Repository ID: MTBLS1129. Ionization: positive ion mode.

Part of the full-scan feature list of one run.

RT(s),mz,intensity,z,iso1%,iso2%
140,348.176,3.6e3,-,-,-
140,276.181,2.3e3,-,-,-
140,130.064,9.1e3,-,-,-
140,306.038,7.4e3,-,-,-
140,235.671,6.4e3,-,-,-
140,229.155,4.9e3,-,-,-
140,243.685,4.8e3,-,-,-
140,166.123,4.6e3,-,-,-
140,664.974,3.3e3,3,119,-
140,160.075,3.2e3,-,-,-
140,341.014,2.3e3,-,-,-
140,357.250,2.0e3,-,-,-
140,460.733,2.0e3,-,-,-
141,227.078,9.4e3,-,-,-
141,178.133,8.1e3,-,-,-
141,142.064,7.6e3,-,-,-
141,373.000,7.2e3,-,-,-
141,188.318,5.6e3,-,-,-
141,284.071,4.8e3,-,-,-
141,622.324,4.7e3,2,38,-
141,145.084,4.7e3,-,-,-
141,244.165,4.7e3,-,-,-
141,470.331,4.5e3,1,27,-
141,447.134,3.8e3,-,-,-
141,622.073,3.8e3,2,85,-
141,193.522,2.9e3,-,-,-
141,133.085,2.9e3,-,-,-
141,290.058,2.7e3,-,-,-
141,311.032,2.5e3,-,-,-
141,329.193,2.5e3,3,53,-
141,375.035,2.3e3,-,-,-
141,498.062,2.2e3,-,-,-
141,497.862,2.1e3,-,-,-
141,498.983,2.0e3,-,-,-
141,249.062,2.0e3,-,-,-
141,91.053,1.9e3,-,-,-
141,366.183,3.9e3,3,62,-
141,435.234,2.5e3,2,57,-
141,242.002,2.2e3,-,-,-
141,389.205,1.9e3,-,-,-
141,416.248,7.5e3,2,43,-
141,590.313,4.2e3,-,-,-
141,548.773,3.0e3,2,68,-
141,590.060,2.8e3,2,99,-
142,708.355,5.7e3,2,44,-
142,708.108,4.1e3,2,104,-
142,567.089,3.6e3,-,-,-
142,567.293,2.3e3,-,-,-
142,654.341,2.1e3,-,-,-
142,708.362,5.2e3,2,48,-
142,236.070,3.3e3,-,-,-
142,566.689,3.3e3,-,-,-
142,608.296,2.3e3,3,75,-
142,734.302,1.1e4,1,31,11
142,386.628,9.7e3,2,35,-
142,456.476,4.3e3,2,53,-
142,456.727,3.9e3,-,-,-
142,487.265,3.8e3,2,60,-
142,566.887,3.0e3,-,-,-
142,455.738,2.0e3,-,-,-
143,279.092,6.5e3,1,19,-
143,427.683,3.1e3,2,44,-
143,816.407,2.1e3,-,-,-
143,405.599,2.0e3,-,-,-
143,441.331,5.8e3,1,26,-
143,475.502,4.2e3,-,-,-
143,221.169,4.0e3,-,-,-
143,475.254,3.9e3,2,52,-
143,633.332,2.8e3,3,96,-
143,311.512,2.2e3,-,-,-
143,301.075,2.1e3,-,-,-
143,89.507,2.1e3,-,-,-
143,379.629,2.0e3,-,-,-
143,114.091,2.9e3,-,-,-
143,534.288,7.7e3,3,93,-
143,281.113,6.3e3,-,-,-
143,401.221,4.6e3,2,24,-
143,682.036,3.0e3,3,117,-
144,400.970,4.4e3,2,48,-
144,448.255,3.2e3,-,-,-
144,298.044,3.1e3,-,-,-
144,145.001,2.8e3,-,-,-
144,435.233,2.1e3,-,-,-
144,216.089,2.0e3,-,-,-
144,692.043,3.7e3,3,106,-
144,456.236,3.2e3,-,-,-
144,459.242,3.1e3,2,50,-
144,310.197,1.9e3,-,-,-
145,346.221,2.2e3,-,-,-
145,590.302,2.0e3,2,46,-
145,389.545,2.7e3,3,74,-
145,488.729,2.6e3,2,64,-
145,130.017,2.3e3,-,-,-
145,261.143,5.9e3,-,-,-
145,663.329,4.9e3,2,72,-
145,455.206,4.4e3,3,59,-
145,332.170,4.1e3,2,30,-
145,332.421,3.0e3,-,-,-
145,390.189,2.4e3,-,-,-
145,655.845,2.2e3,2,63,-
146,663.339,5.5e3,2,63,-
146,194.150,4.7e3,-,-,-
146,341.656,2.6e3,2,37,-
146,676.331,2.5e3,-,-,-
146,437.568,2.5e3,3,90,-
146,457.221,2.1e3,-,-,-
146,298.039,2.9e3,-,-,-
146,718.308,2.8e3,1,35,-
146,362.191,2.7e3,-,-,-
146,378.631,2.6e3,-,-,-
146,293.699,2.6e3,-,-,-
146,464.569,2.4e3,3,76,-
146,572.291,2.2e3,-,-,-
146,374.206,2.2e3,-,-,-
146,288.173,2.0e3,-,-,-
146,534.263,5.1e3,-,-,-
146,549.753,3.9e3,2,55,-
146,534.470,2.3e3,-,-,-
146,488.567,2.2e3,-,-,-
146,540.793,2.2e3,-,-,-
146,300.197,2.0e3,-,-,-
146,321.131,2.0e3,-,-,-
147,667.079,1.2e4,-,-,-
147,533.865,1.1e4,-,-,-
147,475.917,1.0e4,3,70,-
147,534.065,8.8e3,-,-,-
147,666.827,8.4e3,2,106,-
147,533.663,8.1e3,-,-,-
147,713.371,3.1e3,2,70,-
147,606.784,2.2e3,-,-,-
147,466.773,2.0e3,2,54,-
147,606.533,1.9e3,2,64,-
147,155.154,4.6e3,-,-,-
147,361.675,4.3e3,-,-,-
147,496.276,3.3e3,3,84,-
147,372.711,3.0e3,2,34,-
147,195.961,2.1e3,-,-,-
148,403.889,8.0e3,3,67,-
148,239.969,7.2e3,-,-,-
148,605.327,5.7e3,2,65,-
148,316.211,4.1e3,-,-,-
148,359.228,3.3e3,-,-,-
148,372.460,3.0e3,-,-,-
148,517.302,2.5e3,1,34,-
148,241.995,2.5e3,1,28,-
148,416.537,2.2e3,3,71,-
148,362.182,1.9e3,-,-,-
148,201.110,2.7e3,-,-,-
148,492.173,8.7e3,1,22,32
148,434.876,4.8e3,3,65,-
148,651.807,3.6e3,2,71,-
148,398.241,3.5e3,2,49,-
148,447.524,2.4e3,3,79,-
149,506.267,4.1e3,2,57,-
149,506.518,3.9e3,2,32,-
149,706.295,2.3e3,2,69,-
149,451.264,2.1e3,-,-,-
149,405.215,2.0e3,-,-,-
149,301.119,8.4e3,1,15,-
149,687.324,7.2e3,2,64,-
149,471.203,6.3e3,-,-,-
149,461.248,3.2e3,3,82,-
149,282.907,3.1e3,-,-,-
149,470.721,2.8e3,-,-,-
149,691.369,2.0e3,2,62,-
149,500.312,4.2e3,-,-,-
149,430.887,2.8e3,3,76,-
149,415.260,2.6e3,2,38,-
149,333.877,5.7e3,3,57,-
149,477.560,3.3e3,3,99,-
149,371.221,2.3e3,-,-,-
149,534.745,2.3e3,2,57,-
149,424.893,2.0e3,-,-,-
150,384.771,5.8e3,2,45,-
150,522.292,4.7e3,2,61,-
150,494.624,4.2e3,3,73,-
150,430.228,2.6e3,-,-,-
150,130.017,2.6e3,-,-,-
150,388.150,2.0e3,2,35,-
150,174.021,1.1e4,-,-,-
150,520.241,7.0e3,3,79,-
150,760.882,6.9e3,2,89,-
150,467.266,6.8e3,3,79,-
150,779.854,3.2e3,2,87,-
150,213.983,3.1e3,-,-,-
150,771.870,2.2e3,2,98,-
150,352.219,8.5e3,-,-,-
150,257.975,8.5e3,-,-,-
151,416.896,2.7e3,3,84,-
151,188.919,9.7e3,-,-,-
151,285.102,8.4e3,-,-,-
151,88.022,6.6e3,-,-,-
151,120.081,5.6e3,-,-,-
151,100.113,5.3e3,-,-,-
151,216.950,4.0e3,-,-,-
151,275.984,2.4e3,-,-,-
151,361.865,2.2e3,-,-,-
151,269.126,6.9e3,-,-,-
151,391.726,5.3e3,2,50,-
151,380.221,5.1e3,2,42,-
151,236.073,3.5e3,-,-,-
151,129.979,3.1e3,-,-,-
151,188.068,2.7e3,-,-,-
151,258.133,2.4e3,-,-,-
152,169.046,6.2e3,-,-,-
152,293.191,3.4e3,-,-,-
152,271.920,3.0e3,-,-,-
152,392.678,9.7e3,-,-,-
152,392.927,8.5e3,-,-,-
152,784.348,4.7e3,2,76,-
152,535.881,4.0e3,3,72,-
152,517.905,3.8e3,3,92,-
152,776.358,2.6e3,2,73,-
152,556.683,2.3e3,-,-,-
152,695.099,2.1e3,2,103,-
152,530.557,1.9e3,3,89,-
153,594.804,7.4e3,2,68,-
153,409.521,3.7e3,3,50,-
153,556.480,3.0e3,-,-,-
153,195.087,2.3e3,-,-,-
153,513.765,2.0e3,-,-,-
153,402.163,2.0e3,-,-,-
153,560.255,2.2e3,3,90,-
153,784.695,2.1e3,3,78,-
153,521.271,2.0e3,-,-,-
153,130.158,4.8e3,-,-,-
153,588.776,4.3e3,2,49,-
153,588.523,3.4e3,2,90,-
153,145.001,2.7e3,-,-,-
153,256.954,2.5e3,-,-,-
154,455.753,3.0e3,-,-,-
154,365.155,2.9e3,-,-,-
154,405.225,2.5e3,3,76,-
154,471.219,2.2e3,2,57,-
154,481.221,7.4e3,2,49,-
154,147.090,4.1e3,-,-,-
154,653.322,3.9e3,-,-,-
154,424.902,3.0e3,3,59,-
154,230.893,2.2e3,-,-,-
155,257.975,8.3e3,-,-,-
155,695.352,5.2e3,2,78,-
155,547.758,4.5e3,2,63,-
155,548.258,3.1e3,-,-,-
155,476.556,2.9e3,3,75,-
155,236.070,2.8e3,-,-,-
155,301.076,2.3e3,-,-,-
155,372.219,5.4e3,2,46,-
155,695.363,5.4e3,2,75,-
155,156.041,4.1e3,-,-,-
155,491.751,2.1e3,-,-,-
155,526.043,5.1e3,2,59,-
155,526.293,4.7e3,2,32,-
155,358.206,3.4e3,1,22,-
155,546.776,3.2e3,2,36,-
155,271.913,2.9e3,-,-,-
155,154.004,2.5e3,-,-,-
155,472.289,2.1e3,2,71,-
155,547.027,2.0e3,-,-,-
156,559.354,2.6e3,-,-,-
156,402.175,2.1e3,-,-,-
156,613.312,2.0e3,-,-,-
156,583.278,9.0e3,2,63,-
156,246.170,8.8e3,-,-,-
156,401.835,2.7e3,-,-,-
156,459.989,2.3e3,-,-,-
156,460.238,2.2e3,-,-,-
156,345.200,2.1e3,-,-,-
156,456.233,3.9e3,2,53,-
156,515.797,2.2e3,-,-,-
156,660.489,2.2e3,-,-,-
156,452.730,7.0e3,2,53,-
156,709.654,5.4e3,-,-,-
156,660.773,5.4e3,-,-,-
156,993.702,5.2e3,-,-,-
156,660.916,4.8e3,-,-,-
156,529.028,4.3e3,2,34,-
156,621.195,4.2e3,2,64,-
156,827.755,4.1e3,1,70,-
156,710.508,3.9e3,-,-,-
156,528.779,3.8e3,2,98,-
156,660.629,3.7e3,-,-,-
156,661.067,3.6e3,-,-,-
156,679.068,2.8e3,-,-,-
156,771.066,2.8e3,-,-,-
156,423.226,2.6e3,-,-,-
156,578.429,2.6e3,-,-,-
156,258.130,2.6e3,-,-,-
156,394.852,2.5e3,-,-,-
156,554.761,2.5e3,2,57,-
156,994.107,2.4e3,-,-,-
156,578.302,2.3e3,-,-,-
156,661.201,2.3e3,-,-,-
156,344.200,2.1e3,-,-,-
156,791.909,2.1e3,3,117,-
156,446.262,2.0e3,-,-,-
156,578.180,1.9e3,-,-,-
156,678.925,1.9e3,-,-,-
156,627.995,1.9e3,3,60,-
157,710.221,1.2e4,-,-,-
157,709.794,1.1e4,-,-,-
157,827.921,9.8e3,3,135,-
157,828.424,9.4e3,-,-,-
157,710.363,7.9e3,-,-,-
157,621.318,6.2e3,-,-,-
157,621.449,5.6e3,-,-,-
157,993.502,4.8e3,-,-,-
157,770.732,4.6e3,-,-,-
157,621.572,4.3e3,-,-,-
157,993.304,3.7e3,1,36,-
157,770.568,3.6e3,3,112,-
157,993.900,3.4e3,-,-,-
157,516.290,3.3e3,-,-,-
157,834.411,3.0e3,-,-,-
157,460.839,2.9e3,3,70,-
157,792.074,2.8e3,-,-,-
157,834.574,2.6e3,-,-,-
157,394.859,2.6e3,-,-,-
157,679.209,2.4e3,-,-,-
157,423.424,2.4e3,-,-,-
157,428.903,2.2e3,3,88,-
157,621.072,2.0e3,-,-,-
157,834.751,2.0e3,-,-,-
157,229.133,6.9e3,-,-,-
157,671.777,5.2e3,2,71,-
157,399.522,4.7e3,3,65,-
157,663.797,2.7e3,-,-,-
157,299.892,2.3e3,-,-,-
157,605.330,7.1e3,2,53,-
157,403.892,5.6e3,3,60,-
157,494.952,3.3e3,-,-,-
157,416.542,2.5e3,-,-,-
157,573.820,2.3e3,-,-,-
158,442.589,4.7e3,3,74,-
158,383.896,5.1e3,3,66,-
158,336.244,4.1e3,2,41,-
158,575.341,3.6e3,2,54,-
158,224.498,2.4e3,-,-,-
158,145.005,2.2e3,-,-,-
158,508.769,2.1e3,-,-,-
158,498.780,2.0e3,-,-,-
158,456.847,1.9e3,-,-,-
158,476.237,2.6e3,-,-,-
158,634.314,2.3e3,3,72,-
158,477.238,2.3e3,-,-,-
159,285.203,4.3e3,2,35,-
159,496.756,2.6e3,2,53,-
159,507.618,2.4e3,-,-,-
159,320.124,2.2e3,-,-,-
159,733.843,2.2e3,2,61,-
159,507.945,2.0e3,3,60,-
159,190.089,5.3e3,-,-,-
159,725.401,4.5e3,2,81,-
159,483.938,3.8e3,3,112,-
159,363.203,3.8e3,-,-,-
159,363.455,2.9e3,-,-,-
159,419.755,2.8e3,2,50,-
159,494.774,7.1e3,2,57,-
159,366.903,3.0e3,3,58,-
159,494.492,2.8e3,-,-,-
159,510.910,2.1e3,3,76,-
159,585.798,2.1e3,-,-,-
160,371.225,9.5e3,-,-,-
160,391.947,3.5e3,-,-,-
160,392.200,2.8e3,-,-,-
160,327.695,2.5e3,-,-,-
160,145.001,2.4e3,-,-,-
160,177.138,3.2e3,-,-,-
160,325.206,2.9e3,3,57,-
160,409.182,2.2e3,-,-,-
160,466.300,2.2e3,-,-,-
160,522.266,2.1e3,3,87,-
160,519.763,9.8e3,2,58,-
160,560.051,5.3e3,-,-,-
160,695.992,3.4e3,3,113,-
160,593.908,3.4e3,-,-,-
160,594.106,3.0e3,-,-,-
160,398.731,3.0e3,2,43,-
160,359.492,2.6e3,3,53,-
160,494.272,2.2e3,-,-,-
160,487.302,2.2e3,-,-,-
160,538.740,2.2e3,-,-,-
160,593.709,2.0e3,-,-,-
160,594.308,2.0e3,-,-,-
161,559.801,4.6e3,2,88,-
161,494.020,2.1e3,-,-,-
161,658.355,2.1e3,3,62,-
161,449.937,1.9e3,-,-,-
161,336.192,3.5e3,-,-,-
161,176.554,3.2e3,-,-,-
161,124.041,2.0e3,-,-,-
161,387.158,3.7e3,-,-,-
161,336.196,3.7e3,-,-,-
161,465.253,2.0e3,-,-,-
161,814.916,8.0e3,2,83,-
161,417.451,7.7e3,2,42,-
161,417.700,6.7e3,-,-,-
161,537.611,3.5e3,3,81,-
161,433.193,3.4e3,3,66,-
161,271.913,3.1e3,-,-,-
161,474.254,2.6e3,2,43,-
